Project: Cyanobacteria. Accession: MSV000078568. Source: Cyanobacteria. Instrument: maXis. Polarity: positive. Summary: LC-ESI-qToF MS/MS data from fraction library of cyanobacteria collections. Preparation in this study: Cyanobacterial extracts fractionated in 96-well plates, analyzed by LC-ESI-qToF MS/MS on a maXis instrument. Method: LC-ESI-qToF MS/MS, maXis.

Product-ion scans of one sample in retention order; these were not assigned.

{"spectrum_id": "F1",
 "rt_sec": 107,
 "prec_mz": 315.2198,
 "mzs": [101.0023,162.9713,180.9822,235.0409,238.8924,239.1982,240.9852,257.9768,313.2086,315.2245],
 "intensities": [8,29,11,6,7,27,42,15,18,100]}

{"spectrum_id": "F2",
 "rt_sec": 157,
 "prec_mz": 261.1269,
 "mzs": [131.0434,162.9683,179.9615,193.0891,214.1560,218.8859,219.0979,220.0872,259.0903,261.1291],
 "intensities": [7,8,5,4,4,5,13,8,5,100]}

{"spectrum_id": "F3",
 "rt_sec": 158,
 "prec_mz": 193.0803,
 "mzs": [101.0163,132.9412,138.0309,138.9420,149.9659,163.0400,169.9610,170.9693,182.0503,193.0813],
 "intensities": [13,12,11,10,27,11,12,11,13,100]}

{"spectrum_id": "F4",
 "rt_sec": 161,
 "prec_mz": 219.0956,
 "mzs": [159.0394,162.9726,163.8723,178.9476,198.0212,199.0673,204.1155,216.9410,217.1052,219.0990],
 "intensities": [6,9,7,9,7,6,6,6,18,100]}

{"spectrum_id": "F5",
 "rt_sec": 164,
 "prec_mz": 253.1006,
 "mzs": [112.0823,115.9630,140.1404,141.0949,171.0555,182.0909,193.0816,197.1162,251.1253,253.1042],
 "intensities": [4,4,4,4,4,4,12,7,5,100]}

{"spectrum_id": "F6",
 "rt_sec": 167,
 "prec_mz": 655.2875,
 "mzs": [152.1232,249.1113,276.1464,339.1386,340.1410,365.1111,492.1813,565.1112,624.3540,636.2265],
 "intensities": [8,13,7,100,25,7,7,7,8,7]}

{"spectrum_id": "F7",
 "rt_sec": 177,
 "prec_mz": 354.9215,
 "mzs": [225.1520,249.1048,272.9956,279.1181,315.0515,337.9002,339.9025,352.9261,353.1537,354.9242],
 "intensities": [5,7,5,7,6,8,8,42,12,100]}

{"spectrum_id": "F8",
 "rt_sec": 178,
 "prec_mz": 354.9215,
 "mzs": [272.9993,274.0078,306.0020,337.9037,339.9030,340.9121,341.8992,352.9258,353.1595,354.9261],
 "intensities": [16,13,13,14,35,15,21,66,37,100]}

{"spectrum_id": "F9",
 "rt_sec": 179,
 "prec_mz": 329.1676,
 "mzs": [119.0851,249.1102,269.1484,271.1664,286.1278,287.1263,288.1221,327.0940,327.1570,329.1714],
 "intensities": [2,3,3,3,3,2,2,2,11,100]}

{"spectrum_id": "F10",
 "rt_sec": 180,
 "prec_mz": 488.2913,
 "mzs": [150.0681,177.0023,199.0419,219.1393,345.9654,379.1672,429.1523,478.2356,486.3114,488.2957],
 "intensities": [10,10,10,18,10,11,10,11,13,100]}

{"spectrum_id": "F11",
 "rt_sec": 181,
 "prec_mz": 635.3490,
 "mzs": [177.0818,244.9365,247.1312,257.1494,327.1602,328.1612,329.1705,330.1756,481.7504,633.3574],
 "intensities": [8,7,7,8,14,7,100,17,9,8]}

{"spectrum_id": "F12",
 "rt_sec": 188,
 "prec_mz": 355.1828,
 "mzs": [151.0721,158.0521,189.0918,205.0882,235.0732,268.1844,275.1225,316.9511,353.1533,355.1869],
 "intensities": [4,3,4,4,3,4,4,3,17,100]}

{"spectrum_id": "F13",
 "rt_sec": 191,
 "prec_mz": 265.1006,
 "mzs": [137.0939,197.1159,203.1031,207.1338,216.0505,219.0972,222.0658,263.1237,263.1631,265.1043],
 "intensities": [10,44,7,4,4,20,4,6,8,100]}

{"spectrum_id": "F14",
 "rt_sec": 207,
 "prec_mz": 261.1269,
 "mzs": [114.0357,179.9599,213.0770,219.0657,219.0971,233.1363,237.1007,259.0646,259.1151,259.2892],
 "intensities": [70,89,61,77,100,61,65,67,99,65]}

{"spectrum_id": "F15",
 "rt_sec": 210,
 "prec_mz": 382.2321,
 "mzs": [96.0557,111.0794,138.0357,143.0818,260.1953,313.1178,318.2394,321.2029,380.1877,382.2356],
 "intensities": [5,5,5,6,6,5,7,6,8,100]}

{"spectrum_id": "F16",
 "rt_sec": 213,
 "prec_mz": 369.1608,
 "mzs": [135.0503,149.0968,161.1194,176.1125,191.0764,201.0971,212.1163,276.0242,309.1460,369.1660],
 "intensities": [10,10,10,11,10,12,10,10,16,100]}

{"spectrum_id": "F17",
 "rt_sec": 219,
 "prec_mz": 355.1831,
 "mzs": [157.1002,158.0771,174.0990,211.0945,255.1384,295.1646,313.1728,339.1927,353.3086,355.1862],
 "intensities": [3,3,3,3,3,9,3,3,4,100]}

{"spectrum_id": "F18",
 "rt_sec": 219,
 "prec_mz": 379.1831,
 "mzs": [159.0797,216.0977,217.1259,241.0956,255.1683,263.1770,312.1468,321.1446,335.0143,379.1862],
 "intensities": [10,10,11,10,10,10,9,16,10,100]}

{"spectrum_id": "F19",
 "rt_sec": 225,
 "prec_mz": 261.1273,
 "mzs": [133.0031,185.1110,201.1617,207.1365,211.9131,213.1231,244.8770,253.8974,259.1223,261.1285],
 "intensities": [8,10,11,11,8,8,8,9,17,100]}

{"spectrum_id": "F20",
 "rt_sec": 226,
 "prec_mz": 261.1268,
 "mzs": [107.0489,147.9831,172.9893,183.9564,184.0293,200.0847,203.1822,219.9616,259.1411,261.1279],
 "intensities": [6,9,6,7,6,7,7,6,7,100]}

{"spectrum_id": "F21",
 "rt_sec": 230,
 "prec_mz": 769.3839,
 "mzs": [125.0551,244.1241,355.1849,356.1843,437.1919,437.2542,438.1951,439.1947],
 "intensities": [4,5,17,4,100,5,26,7]}

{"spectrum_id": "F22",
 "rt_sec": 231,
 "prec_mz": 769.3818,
 "mzs": [355.1884,356.1890,437.1940,438.1945,439.1978],
 "intensities": [27,6,100,28,6]}

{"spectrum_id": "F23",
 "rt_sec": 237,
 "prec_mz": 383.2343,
 "mzs": [156.0381,205.0896,240.1314,295.1947,305.1729,309.1659,353.2074,365.2288,381.2015,383.2368],
 "intensities": [12,14,14,14,13,29,13,21,48,100]}

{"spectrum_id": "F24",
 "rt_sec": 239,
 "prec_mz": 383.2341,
 "mzs": [156.0401,169.0429,240.1326,269.1301,281.1375,305.1726,309.1681,310.1641,381.2033,381.2573],
 "intensities": [31,11,24,12,15,12,44,15,100,12]}

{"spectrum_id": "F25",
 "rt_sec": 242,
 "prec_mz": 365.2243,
 "mzs": [105.0754,239.1272,251.1150,275.1985,276.1682,289.1326,305.1710,362.7009,363.2124,365.2271],
 "intensities": [13,13,13,16,23,16,16,13,15,100]}

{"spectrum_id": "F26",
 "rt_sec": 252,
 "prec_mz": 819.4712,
 "mzs": [226.9511,266.8206,345.1890,421.2338,422.2394,423.2402,659.1785,731.9182,740.3099,753.2301],
 "intensities": [4,5,6,100,29,10,6,5,5,5]}

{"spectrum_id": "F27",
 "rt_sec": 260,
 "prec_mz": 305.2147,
 "mzs": [137.1064,157.0974,207.1002,213.0854,236.0595,241.1600,267.1744,299.2398,303.1362,305.2177],
 "intensities": [2,3,4,2,2,2,2,2,3,100]}

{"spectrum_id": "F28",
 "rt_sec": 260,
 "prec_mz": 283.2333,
 "mzs": [211.2154,212.2176,219.1744,231.0677,233.0684,249.0784,251.0767,265.2330,281.1053,283.2366],
 "intensities": [42,11,5,6,7,10,10,6,6,100]}

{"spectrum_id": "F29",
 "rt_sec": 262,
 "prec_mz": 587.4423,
 "mzs": [164.0687,211.1061,305.2175,306.2223,307.2209,389.1309,417.1934,420.9745,475.4287,494.8795],
 "intensities": [7,7,100,36,12,7,9,9,7,7]}

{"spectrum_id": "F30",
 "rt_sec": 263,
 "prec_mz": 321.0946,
 "mzs": [241.1080,250.0846,285.1223,286.1240,287.1184,288.1192,319.1445,321.0985],
 "intensities": [4,4,98,14,28,4,5,100]}

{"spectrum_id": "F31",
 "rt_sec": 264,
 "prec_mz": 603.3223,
 "mzs": [223.1293,284.9981,291.0660,301.2028,302.1465,305.2180,306.2249,321.0990,323.0901,387.0331],
 "intensities": [9,9,8,9,11,100,14,14,8,8]}

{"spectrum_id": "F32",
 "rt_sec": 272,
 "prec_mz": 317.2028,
 "mzs": [134.9638,205.1048,206.0751,253.0768,254.8657,277.7394,281.2499,299.1989,315.2223,317.2065],
 "intensities": [7,6,7,6,6,6,7,22,46,100]}

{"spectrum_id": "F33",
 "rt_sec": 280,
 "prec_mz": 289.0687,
 "mzs": [210.0891,220.9293,245.1888,251.0798,253.0949,254.0984,255.0925,256.0949,287.1185,289.0713],
 "intensities": [4,7,7,5,100,11,26,5,6,56]}

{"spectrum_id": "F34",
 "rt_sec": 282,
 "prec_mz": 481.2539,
 "mzs": [184.0701,321.0173,323.1606,382.2093,416.9814,439.1651,478.2319,479.2382,479.2883,481.2594],
 "intensities": [11,11,11,13,11,12,11,15,15,100]}

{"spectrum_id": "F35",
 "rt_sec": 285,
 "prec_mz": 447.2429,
 "mzs": [151.0277,163.1137,174.8901,239.2043,293.1528,361.9876,374.1877,387.3534,445.2449,447.2473],
 "intensities": [10,8,8,8,9,10,9,8,12,100]}

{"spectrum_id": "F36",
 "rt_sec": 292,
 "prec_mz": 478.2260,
 "mzs": [133.0998,177.1083,353.0951,378.0636,385.8041,389.2718,421.2599,448.2232,476.2531,478.2310],
 "intensities": [5,6,6,5,5,5,8,6,6,100]}

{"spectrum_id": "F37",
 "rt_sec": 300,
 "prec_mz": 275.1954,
 "mzs": [105.0726,120.0886,121.1008,133.0990,135.1164,147.1164,149.1322,177.1260,221.1504,231.1741],
 "intensities": [53,41,39,70,100,70,54,40,38,40]}

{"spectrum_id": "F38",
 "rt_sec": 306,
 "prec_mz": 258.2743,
 "mzs": [109.1164,149.9585,155.0586,157.0976,161.9999,178.1641,219.1015,230.0347,231.1712,240.7989],
 "intensities": [94,100,91,77,82,82,85,78,88,80]}

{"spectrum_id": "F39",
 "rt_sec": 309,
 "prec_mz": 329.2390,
 "mzs": [59.0308,109.0995,119.0893,133.9782,178.1558,248.9176,261.1703,265.2615,269.7212,327.2070],
 "intensities": [66,63,67,70,63,69,79,99,73,100]}

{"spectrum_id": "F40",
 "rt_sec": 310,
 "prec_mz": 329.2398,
 "mzs": [98.9743,109.0996,155.9073,186.0330,210.0948,217.0786,261.1640,287.2938,296.1526,329.2446],
 "intensities": [8,8,8,7,8,9,7,9,7,100]}

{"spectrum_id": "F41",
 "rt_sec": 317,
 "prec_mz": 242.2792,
 "mzs": [153.1312,171.1177,183.1315,186.0682,190.9295,192.1333,200.0652,200.1243,201.1816,242.2822],
 "intensities": [6,6,6,6,6,7,8,6,6,100]}

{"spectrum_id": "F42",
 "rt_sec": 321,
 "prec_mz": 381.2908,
 "mzs": [133.0655,211.0622,233.1116,251.1286,300.6841,300.9153,363.1207,373.2218,379.1809,381.2960],
 "intensities": [11,6,9,7,6,7,6,8,7,100]}

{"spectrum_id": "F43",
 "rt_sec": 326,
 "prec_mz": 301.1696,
 "mzs": [133.0997,143.0804,169.9844,173.1336,179.0310,219.1008,231.1043,257.1205,259.7377,260.1742],
 "intensities": [82,93,100,93,96,84,82,91,82,91]}

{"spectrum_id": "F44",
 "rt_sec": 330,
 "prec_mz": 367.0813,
 "mzs": [287.0693,301.1731,331.1076,332.1127,333.1052,334.1033,337.0786,349.2082,364.3392,367.0861],
 "intensities": [12,14,100,38,20,9,10,13,10,60]}

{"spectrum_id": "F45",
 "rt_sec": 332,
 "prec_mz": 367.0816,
 "mzs": [203.1402,231.1105,290.1552,292.0365,301.1161,327.2192,331.1086,332.1111,333.1075,367.0855],
 "intensities": [7,7,7,7,7,8,100,14,42,98]}

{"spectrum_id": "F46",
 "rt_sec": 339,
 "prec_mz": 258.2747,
 "mzs": [131.0846,180.0528,207.1754,221.1270,229.1151,237.1315,239.1455,256.2623,256.2919,258.2775],
 "intensities": [8,8,9,9,8,9,9,18,13,100]}

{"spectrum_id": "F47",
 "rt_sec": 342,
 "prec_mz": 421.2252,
 "mzs": [121.0327,146.9789,148.9828,260.9714,321.1469,335.2255,337.2109,356.9543,378.8421,421.2314],
 "intensities": [11,8,9,8,8,8,8,8,8,100]}

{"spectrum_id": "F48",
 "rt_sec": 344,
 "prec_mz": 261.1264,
 "mzs": [131.9658,179.9675,182.9112,228.0800,240.9320,258.1179,258.2723,259.0802,259.2821,261.1298],
 "intensities": [9,7,6,7,7,6,13,12,13,100]}

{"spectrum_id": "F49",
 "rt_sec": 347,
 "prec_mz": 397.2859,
 "mzs": [113.0185,211.1248,225.1431,254.1873,269.1702,283.1876,295.1862,317.2057,379.2780,397.2891],
 "intensities": [15,10,12,20,11,23,10,38,20,100]}

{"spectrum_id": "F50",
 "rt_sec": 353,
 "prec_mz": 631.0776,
 "mzs": [222.0169,226.9473,359.0173,394.0809,395.0865,507.1518,593.1159,595.1108,629.0885,629.1622],
 "intensities": [13,9,9,27,12,9,28,9,100,11]}

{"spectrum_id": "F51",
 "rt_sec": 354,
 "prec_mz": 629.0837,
 "mzs": [222.0166,394.0834,395.0912,396.0861,410.0753,549.1262,593.1133,594.1114,595.1028,629.0904],
 "intensities": [13,21,9,7,8,9,9,10,9,100]}

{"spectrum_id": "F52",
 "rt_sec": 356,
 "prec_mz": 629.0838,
 "mzs": [197.1539,222.0172,287.0516,394.0878,396.0851,593.1161,594.1367,595.1152,627.3648,629.0905],
 "intensities": [12,18,13,26,29,21,12,12,11,100]}

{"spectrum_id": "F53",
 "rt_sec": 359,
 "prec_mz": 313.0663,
 "mzs": [179.1409,180.1429,215.1168,216.1194,217.1156,233.1306,277.0926,278.0961,279.0886,313.0695],
 "intensities": [16,15,23,21,31,16,100,14,23,30]}

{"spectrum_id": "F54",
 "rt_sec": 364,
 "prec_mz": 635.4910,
 "mzs": [226.9628,292.1928,329.2444,330.2497,331.2526,332.9322,405.9355,430.8030,473.8626,537.3051],
 "intensities": [8,7,100,15,13,7,7,7,7,7]}

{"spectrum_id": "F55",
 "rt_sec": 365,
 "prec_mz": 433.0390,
 "mzs": [172.0958,263.1254,285.1013,391.2061,395.0722,397.0697,399.0690,409.2258,431.0473,433.0446],
 "intensities": [10,16,30,11,70,52,11,15,90,100]}

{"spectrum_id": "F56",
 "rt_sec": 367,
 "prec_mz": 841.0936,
 "mzs": [263.1188,285.1009,395.0724,397.0688,398.0739,431.0473,432.0494,433.0447,434.0476,435.0404],
 "intensities": [10,27,36,32,9,89,21,100,20,22]}

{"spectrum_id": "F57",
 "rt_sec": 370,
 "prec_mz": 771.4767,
 "mzs": [191.1056,243.9436,267.1972,288.9153,290.0735,485.8038,498.8947,628.6632,729.2589,771.4854],
 "intensities": [9,8,8,7,8,7,7,7,7,100]}

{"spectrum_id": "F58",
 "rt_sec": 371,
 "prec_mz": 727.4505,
 "mzs": [235.8519,251.1242,259.1546,365.9029,374.2691,392.8457,397.1892,454.2652,536.7935,706.4842],
 "intensities": [65,49,66,51,48,56,62,53,50,100]}

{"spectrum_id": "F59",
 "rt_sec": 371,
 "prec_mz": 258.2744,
 "mzs": [109.0981,155.9024,161.0058,189.1564,217.9977,224.0368,252.1219,256.2653,256.2962,258.2778],
 "intensities": [7,6,6,9,6,7,7,7,29,100]}

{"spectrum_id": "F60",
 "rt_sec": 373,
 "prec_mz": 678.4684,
 "mzs": [133.0798,215.0833,226.9477,294.9345,302.1598,443.8765,527.3812,613.3967,622.7636,678.4735],
 "intensities": [25,24,33,24,28,27,25,23,25,100]}
